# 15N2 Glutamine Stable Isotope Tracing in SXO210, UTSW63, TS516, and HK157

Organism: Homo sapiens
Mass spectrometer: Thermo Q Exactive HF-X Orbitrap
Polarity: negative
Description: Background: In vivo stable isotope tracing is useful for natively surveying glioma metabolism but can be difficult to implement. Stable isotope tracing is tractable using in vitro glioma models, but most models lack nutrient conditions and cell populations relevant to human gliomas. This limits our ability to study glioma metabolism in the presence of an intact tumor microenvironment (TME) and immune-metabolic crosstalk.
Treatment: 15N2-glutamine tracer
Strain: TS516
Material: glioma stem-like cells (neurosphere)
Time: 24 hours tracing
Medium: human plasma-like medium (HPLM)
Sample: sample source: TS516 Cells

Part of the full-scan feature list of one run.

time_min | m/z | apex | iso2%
1.14 | 317.250 | 2.1e5 | -
1.14 | 277.109 | 1.9e5 | -
1.14 | 283.276 | 1.9e5 | -
1.14 | 688.492 | 1.9e5 | -
1.14 | 145.999 | 1.8e5 | -
1.14 | 858.521 | 1.8e5 | -
1.14 | 311.179 | 1.7e5 | -
1.14 | 747.518 | 1.4e5 | -
1.14 | 765.548 | 1.3e5 | -
1.14 | 182.019 | 1.3e5 | -
1.14 | 820.571 | 1.1e5 | -
1.14 | 283.290 | 1.1e5 | -
1.16 | 124.040 | 6.6e5 | -
1.16 | 251.141 | 6.3e5 | -
1.16 | 283.176 | 5.6e5 | -
1.16 | 819.595 | 4.6e5 | -
1.16 | 812.545 | 4.4e5 | -
1.16 | 141.067 | 4.1e5 | -
1.16 | 752.560 | 3.0e5 | -
1.16 | 239.096 | 2.7e5 | -
1.16 | 311.068 | 2.6e5 | -
1.16 | 766.539 | 2.5e5 | -
1.16 | 810.529 | 2.4e5 | -
1.16 | 197.154 | 2.3e5 | -
1.16 | 768.555 | 2.2e5 | -
1.16 | 325.076 | 2.0e5 | -
1.16 | 283.101 | 1.9e5 | -
1.16 | 165.041 | 1.8e5 | -
1.16 | 807.503 | 1.7e5 | -
1.16 | 239.060 | 1.7e5 | -
1.16 | 312.299 | 1.7e5 | -
1.16 | 241.054 | 1.6e5 | -
1.16 | 327.163 | 1.5e5 | -
1.16 | 365.342 | 1.5e5 | -
1.16 | 784.513 | 1.4e5 | -
1.16 | 193.090 | 1.4e5 | -
1.16 | 195.014 | 1.3e5 | -
1.16 | 145.050 | 1.2e5 | -
1.16 | 151.061 | 1.0e5 | -
1.16 | 263.075 | 1.0e5 | -
1.16 | 339.085 | 9.7e4 | -
1.18 | 816.577 | 3.9e5 | -
1.18 | 761.517 | 2.9e5 | -
1.18 | 183.012 | 2.3e5 | -
1.18 | 740.524 | 2.0e5 | -
1.18 | 725.532 | 1.8e5 | -
1.18 | 672.498 | 1.7e5 | -
1.18 | 75.009 | 1.7e5 | -
1.18 | 397.226 | 1.4e5 | -
1.18 | 843.596 | 1.2e5 | -
1.18 | 140.035 | 9.9e4 | -
1.18 | 324.172 | 9.5e4 | -
1.18 | 113.061 | 8.4e4 | -
1.18 | 384.831 | 8.4e4 | -
1.20 | 761.581 | 3.8e5 | -
1.20 | 118.004 | 3.4e5 | -
1.20 | 857.519 | 2.8e5 | -
1.20 | 105.981 | 2.6e5 | -
1.20 | 162.982 | 2.0e5 | -
1.20 | 88.004 | 2.0e5 | -
1.20 | 837.545 | 1.8e5 | -
1.20 | 237.080 | 1.8e5 | -
1.20 | 351.221 | 1.8e5 | -
1.20 | 155.071 | 1.6e5 | -
1.20 | 687.545 | 1.5e5 | -
1.20 | 263.047 | 1.4e5 | -
1.20 | 193.026 | 1.3e5 | -
1.20 | 87.020 | 1.1e5 | -
1.20 | 294.138 | 9.3e4 | -
1.20 | 221.154 | 8.4e4 | -
1.22 | 276.111 | 8.3e5 | -
1.22 | 165.979 | 5.9e5 | -
1.22 | 105.962 | 5.6e5 | -
1.22 | 221.131 | 4.4e5 | -
1.22 | 185.154 | 4.4e5 | -
1.22 | 270.207 | 3.3e5 | -
1.22 | 209.029 | 2.1e5 | -
1.22 | 815.564 | 1.9e5 | -
1.22 | 241.181 | 1.6e5 | -
1.22 | 247.931 | 1.5e5 | -
1.22 | 699.516 | 6.2e4 | -
1.24 | 255.307 | 7.0e5 | -
1.24 | 261.067 | 4.0e5 | -
1.24 | 249.059 | 1.9e5 | -
1.24 | 261.059 | 1.0e5 | -
1.24 | 227.165 | 9.1e4 | -
1.24 | 95.025 | 7.5e4 | -
1.24 | 253.222 | 6.9e4 | -
1.26 | 283.351 | 3.8e5 | -
1.26 | 291.033 | 2.5e5 | -
1.26 | 137.018 | 2.3e5 | -
1.26 | 127.003 | 1.1e5 | -
1.26 | 116.035 | 9.4e4 | -
1.28 | 194.010 | 8.8e5 | -
1.28 | 283.178 | 2.1e5 | -
1.28 | 315.254 | 1.4e5 | -
1.28 | 112.999 | 1.4e5 | -
1.28 | 253.123 | 7.5e4 | -
1.28 | 335.222 | 7.4e4 | -
1.28 | 256.192 | 7.3e4 | -
1.30 | 253.144 | 2.7e5 | -
1.30 | 213.149 | 2.2e5 | -
1.30 | 244.137 | 1.3e5 | -
1.30 | 365.267 | 7.3e4 | -
1.30 | 143.035 | 6.4e4 | -
1.31 | 227.038 | 1.6e5 | -
1.31 | 135.045 | 1.1e5 | -
1.31 | 252.016 | 9.4e4 | -
1.31 | 313.238 | 8.4e4 | -
1.31 | 152.035 | 7.4e4 | -
1.31 | 253.131 | 6.5e4 | -
1.31 | 101.079 | 5.6e4 | -
1.31 | 723.516 | 4.9e4 | -
1.33 | 209.154 | 2.7e5 | -
1.33 | 283.174 | 2.6e5 | -
1.33 | 348.275 | 2.1e5 | -
1.33 | 151.040 | 1.4e5 | -
1.33 | 196.026 | 1.1e5 | -
1.33 | 804.612 | 7.4e4 | -
1.33 | 99.045 | 6.8e4 | -
1.35 | 197.040 | 6.7e5 | -
1.35 | 188.111 | 1.7e5 | -
1.35 | 116.934 | 1.1e5 | -
1.35 | 186.956 | 7.8e4 | -
1.35 | 741.527 | 6.2e4 | -
1.35 | 167.009 | 5.2e4 | -
1.35 | 70.817 | 5.2e4 | -
1.35 | 254.148 | 5.0e4 | -
1.37 | 249.032 | 6.2e5 | -
1.37 | 236.078 | 3.0e5 | -
1.37 | 101.024 | 2.2e5 | -
1.37 | 85.029 | 1.6e5 | -
1.37 | 217.017 | 1.2e5 | -
1.37 | 183.004 | 7.6e4 | -
1.37 | 212.027 | 7.2e4 | -
1.37 | 225.007 | 7.0e4 | -
1.37 | 769.558 | 6.4e4 | -
1.39 | 179.021 | 7.8e5 | -
1.39 | 194.103 | 2.6e5 | -
1.39 | 89.024 | 2.0e5 | -
1.39 | 199.134 | 1.7e5 | -
1.39 | 293.175 | 1.5e5 | -
1.39 | 184.072 | 1.1e5 | -
1.41 | 208.000 | 5.9e5 | -
1.41 | 121.029 | 3.4e5 | -
1.41 | 173.118 | 3.0e5 | -
1.41 | 258.029 | 1.0e5 | -
1.41 | 224.034 | 9.5e4 | -
1.41 | 127.999 | 7.1e4 | -
1.41 | 228.160 | 5.3e4 | -
1.43 | 167.994 | 1.9e5 | -
1.43 | 162.019 | 1.6e5 | -
1.43 | 212.078 | 1.3e5 | -
1.43 | 85.004 | 9.4e4 | -
1.43 | 167.038 | 8.8e4 | -
1.43 | 379.252 | 8.7e4 | -
1.43 | 449.170 | 6.2e4 | -
1.43 | 699.497 | 4.9e4 | -
1.43 | 139.015 | 4.6e4 | -
1.45 | 138.019 | 7.2e5 | -
1.45 | 255.159 | 1.5e5 | -
1.45 | 133.004 | 1.5e5 | -
1.45 | 109.025 | 6.6e4 | -
1.45 | 173.515 | 6.5e4 | -
1.45 | 189.104 | 6.1e4 | -
1.45 | 283.602 | 5.7e4 | -
1.47 | 321.220 | 3.2e5 | -
1.47 | 160.015 | 2.1e5 | -
1.47 | 109.006 | 1.7e5 | -
1.47 | 150.002 | 1.4e5 | -
1.47 | 770.570 | 6.7e4 | -
1.47 | 205.026 | 6.2e4 | -
1.47 | 192.103 | 5.1e4 | -
1.47 | 88.040 | 4.6e4 | -
1.49 | 221.082 | 8.3e5 | -
1.49 | 379.216 | 3.6e5 | -
1.49 | 450.359 | 1.7e5 | -
1.49 | 201.113 | 8.8e4 | -
1.49 | 767.542 | 7.1e4 | -
1.50 | 177.092 | 9.1e4 | -
1.50 | 616.471 | 7.0e4 | -
1.50 | 115.015 | 5.2e4 | -
1.52 | 76.970 | 8.6e5 | -
1.52 | 125.025 | 2.4e5 | -
1.52 | 149.994 | 2.3e5 | -
1.52 | 185.118 | 2.0e5 | -
1.52 | 214.144 | 9.0e4 | -
1.52 | 239.095 | 7.6e4 | -
1.52 | 129.019 | 6.0e4 | -
1.52 | 83.025 | 4.5e4 | -
1.54 | 132.012 | 1.5e5 | -
1.54 | 213.044 | 1.3e5 | -
1.54 | 283.354 | 9.3e4 | -
1.54 | 300.218 | 8.2e4 | -
1.54 | 225.080 | 6.8e4 | -
1.54 | 99.009 | 6.4e4 | -
1.56 | 72.993 | 6.6e5 | -
1.56 | 342.228 | 4.7e5 | -
1.56 | 187.134 | 3.9e5 | -
1.56 | 232.037 | 3.4e5 | -
1.56 | 449.249 | 2.7e5 | -
1.56 | 463.766 | 2.1e5 | -
1.56 | 153.020 | 1.6e5 | -
1.56 | 329.233 | 1.5e5 | -
1.56 | 405.143 | 1.2e5 | -
1.56 | 85.999 | 1.1e5 | -
1.56 | 237.124 | 7.2e4 | -
1.56 | 728.560 | 4.6e4 | -
1.58 | 344.244 | 2.5e5 | -
1.58 | 198.023 | 1.1e5 | -
1.58 | 99.007 | 6.8e4 | -
1.58 | 184.026 | 6.3e4 | -
1.58 | 463.302 | 4.6e4 | -
1.60 | 181.015 | 7.3e5 | -
1.60 | 215.165 | 8.9e4 | -
1.60 | 156.998 | 8.4e4 | -
1.60 | 229.936 | 5.8e4 | -
1.60 | 158.989 | 5.8e4 | -
1.60 | 376.033 | 5.7e4 | -
1.60 | 236.021 | 5.7e4 | -
1.62 | 463.265 | 3.7e5 | -
1.62 | 329.190 | 2.6e5 | -
1.62 | 160.015 | 2.5e5 | -
1.62 | 74.007 | 1.6e5 | -
1.62 | 139.938 | 1.6e5 | -
1.62 | 117.034 | 1.6e5 | -
1.62 | 217.072 | 1.5e5 | -
1.62 | 215.056 | 1.3e5 | -
1.62 | 211.043 | 1.0e5 | -
1.62 | 138.987 | 9.3e4 | -
1.62 | 479.297 | 9.1e4 | -
1.62 | 156.139 | 6.9e4 | -
1.62 | 169.087 | 6.8e4 | -
1.62 | 355.073 | 5.7e4 | -
1.62 | 193.015 | 5.5e4 | -
1.62 | 96.985 | 5.5e4 | -
1.64 | 100.004 | 2.1e5 | -
1.64 | 168.987 | 1.4e5 | -
1.64 | 462.257 | 1.2e5 | -
1.64 | 191.999 | 1.2e5 | -
1.64 | 223.028 | 8.9e4 | -
1.64 | 171.059 | 8.0e4 | -
1.64 | 109.942 | 7.2e4 | -
1.64 | 437.286 | 6.3e4 | -
1.64 | 108.983 | 6.3e4 | -
1.64 | 73.018 | 6.2e4 | -
1.64 | 209.003 | 6.0e4 | -
1.64 | 138.940 | 4.7e4 | -
1.64 | 188.010 | 4.6e4 | -
1.66 | 121.031 | 6.4e5 | -
1.66 | 120.035 | 1.5e5 | -
1.66 | 211.963 | 1.4e5 | -
1.66 | 464.314 | 1.4e5 | -
1.66 | 78.959 | 1.2e5 | -
1.66 | 132.020 | 9.9e4 | -
1.66 | 154.063 | 8.1e4 | -
1.66 | 121.966 | 7.4e4 | -
1.66 | 99.020 | 7.2e4 | -
1.66 | 199.097 | 6.0e4 | -
1.66 | 236.105 | 6.0e4 | -
1.68 | 96.009 | 6.2e5 | -
1.68 | 480.309 | 3.2e5 | -
1.68 | 227.994 | 3.1e5 | -
1.68 | 168.103 | 2.7e5 | -
1.68 | 166.978 | 1.8e5 | -
1.68 | 96.970 | 1.5e5 | -
1.68 | 256.192 | 9.1e4 | -
1.68 | 153.032 | 8.0e4 | -
1.68 | 74.025 | 7.6e4 | -
1.68 | 423.331 | 6.5e4 | -
1.68 | 193.048 | 5.7e4 | -
1.69 | 213.018 | 2.2e5 | -
1.69 | 243.968 | 1.9e5 | -
1.69 | 361.117 | 1.7e5 | -
1.69 | 462.299 | 1.7e5 | -
1.69 | 351.184 | 1.1e5 | -
1.69 | 200.133 | 1.0e5 | -
1.71 | 255.087 | 4.2e5 | -
1.71 | 197.010 | 3.9e5 | -
1.71 | 169.015 | 3.0e5 | -
1.71 | 210.064 | 2.4e5 | -
1.71 | 249.083 | 2.4e5 | -
1.71 | 215.959 | 2.3e5 | -
1.71 | 165.013 | 2.1e5 | -
1.71 | 79.957 | 1.4e5 | -
1.71 | 173.957 | 1.2e5 | -
1.71 | 232.924 | 8.6e4 | -
1.73 | 98.943 | 9.0e5 | -
1.73 | 98.953 | 8.2e5 | -
1.73 | 251.032 | 2.7e5 | -
1.73 | 261.036 | 2.1e5 | -
1.73 | 164.994 | 1.3e5 | -
1.75 | 478.293 | 3.6e5 | -
1.75 | 224.848 | 2.5e5 | -
1.75 | 300.891 | 1.9e5 | -
1.75 | 597.304 | 1.9e5 | -
1.75 | 284.108 | 1.8e5 | -
1.75 | 159.102 | 1.6e5 | -
1.75 | 117.019 | 1.3e5 | -
1.75 | 241.039 | 1.2e5 | -
1.75 | 155.004 | 1.2e5 | -
1.75 | 86.025 | 9.4e4 | -
1.77 | 236.861 | 7.6e5 | -
1.77 | 186.013 | 4.1e5 | -
1.77 | 145.087 | 3.8e5 | -
1.77 | 197.048 | 3.1e5 | -
1.77 | 186.997 | 3.1e5 | -
1.77 | 436.283 | 3.1e5 | -
1.77 | 215.932 | 3.0e5 | -
1.77 | 198.905 | 2.6e5 | -
1.77 | 255.589 | 2.4e5 | -
1.77 | 497.167 | 2.4e5 | -
1.77 | 599.320 | 2.2e5 | -
1.77 | 235.971 | 1.9e5 | -
1.77 | 204.019 | 1.9e5 | -
1.77 | 181.035 | 1.4e5 | -
1.77 | 136.991 | 1.2e5 | -
1.77 | 158.911 | 1.1e5 | -
1.77 | 132.923 | 1.0e5 | -
1.77 | 210.005 | 1.0e5 | -
1.79 | 238.858 | 6.4e5 | -
1.79 | 100.940 | 4.5e5 | -
1.79 | 174.007 | 3.1e5 | -
1.79 | 225.149 | 1.8e5 | -
1.79 | 110.007 | 1.5e5 | -
1.79 | 94.963 | 1.5e5 | -
1.79 | 199.097 | 1.5e5 | -
1.79 | 77.609 | 1.1e5 | -
1.79 | 113.024 | 1.1e5 | -
1.79 | 351.038 | 1.1e5 | -
1.79 | 401.302 | 1.0e5 | -
1.81 | 249.078 | 6.8e5 | -
1.81 | 224.851 | 5.7e5 | -
1.81 | 136.943 | 2.9e5 | -
1.81 | 84.951 | 2.6e5 | -
1.81 | 94.997 | 1.6e5 | -
1.81 | 762.583 | 1.4e5 | -
1.81 | 102.019 | 1.3e5 | -
1.81 | 126.009 | 1.3e5 | -
1.81 | 132.020 | 9.8e4 | -
1.83 | 100.928 | 8.8e5 | -
1.83 | 188.951 | 3.3e5 | -
1.83 | 125.996 | 3.1e5 | -
1.83 | 160.010 | 3.0e5 | -
1.83 | 121.004 | 2.3e5 | -
1.83 | 207.069 | 1.8e5 | -
1.83 | 451.362 | 9.8e4 | -
1.83 | 160.911 | 9.1e4 | -
1.85 | 93.034 | 8.3e5 | -
1.85 | 217.026 | 6.7e5 | -
1.85 | 180.033 | 4.3e5 | -
1.85 | 391.285 | 3.2e5 | -
1.85 | 148.999 | 3.0e5 | -
1.85 | 317.091 | 2.5e5 | -
1.85 | 272.032 | 2.5e5 | -
1.85 | 190.948 | 2.2e5 | -
1.85 | 247.072 | 2.2e5 | -
1.85 | 522.283 | 1.7e5 | -
1.85 | 388.270 | 1.7e5 | -
1.85 | 121.999 | 1.6e5 | -
1.85 | 78.959 | 1.4e5 | -
1.85 | 820.572 | 1.2e5 | -
1.85 | 155.035 | 1.1e5 | -
1.86 | 157.087 | 8.1e5 | -
1.86 | 163.076 | 7.4e5 | -
1.86 | 115.099 | 4.8e5 | -
1.86 | 358.223 | 4.1e5 | -
1.86 | 234.064 | 3.7e5 | -
1.86 | 190.016 | 3.7e5 | -
1.86 | 377.200 | 3.2e5 | -
1.86 | 203.056 | 3.1e5 | -
1.86 | 299.197 | 2.8e5 | -
1.86 | 241.084 | 2.8e5 | -
1.86 | 96.977 | 2.5e5 | -
1.86 | 452.278 | 2.0e5 | -
1.86 | 93.009 | 1.8e5 | -
1.86 | 139.076 | 1.7e5 | -
1.86 | 237.124 | 1.2e5 | -
1.86 | 621.304 | 1.2e5 | -
1.86 | 327.180 | 1.1e5 | -
1.86 | 136.044 | 8.3e4 | -
1.86 | 299.026 | 7.0e4 | -
1.86 | 239.059 | 6.5e4 | -
1.86 | 109.025 | 5.5e4 | -
1.88 | 316.213 | 8.6e5 | -
1.88 | 524.299 | 3.4e5 | -
1.88 | 180.046 | 2.8e5 | -
1.88 | 172.098 | 2.5e5 | -
1.88 | 229.155 | 2.2e5 | -
1.88 | 149.060 | 1.8e5 | -
1.88 | 183.102 | 1.6e5 | -
1.88 | 168.985 | 1.1e5 | -
1.88 | 204.005 | 1.0e5 | -
1.88 | 187.097 | 1.0e5 | -
1.88 | 273.182 | 9.9e4 | -
1.88 | 161.035 | 9.8e4 | -
1.88 | 426.286 | 8.2e4 | -
1.88 | 176.010 | 8.2e4 | -
1.88 | 225.161 | 6.7e4 | -
1.88 | 296.006 | 6.2e4 | -
